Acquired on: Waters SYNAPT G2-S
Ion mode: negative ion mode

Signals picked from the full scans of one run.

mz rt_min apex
609.336 14.65 3.0e3
706.380 14.65 9.4e2
685.366 14.65 4.7e2
668.377 14.70 9.9e2
752.338 14.70 5.1e2
505.156 14.70 4.9e2
712.386 14.75 1.8e3
768.392 14.75 1.3e3
702.358 14.75 5.4e2
758.367 14.75 5.4e2
710.372 14.80 2.0e3
742.385 14.80 1.9e3
680.372 14.80 1.1e3
700.350 14.80 9.3e2
810.347 14.80 5.3e2
732.359 14.80 5.1e2
808.336 14.80 4.2e2
731.259 14.85 8.1e3
682.386 14.95 1.2e3
759.343 14.95 4.7e2
694.383 15.03 3.0e3
724.382 15.03 1.8e3
726.396 15.03 1.5e3
746.370 15.03 1.5e3
782.403 15.03 1.4e3
684.362 15.03 9.9e2
824.360 15.03 9.6e2
772.379 15.03 6.8e2
794.367 15.03 6.4e2
773.382 15.03 5.8e2
747.357 15.03 5.7e2
718.350 15.03 5.3e2
716.367 15.03 5.0e2
850.365 15.03 4.2e2
756.396 15.08 2.7e3
777.320 15.08 8.0e2
696.396 15.18 1.9e3
779.355 15.18 7.0e2
740.407 15.23 2.7e3
767.418 15.23 7.4e2
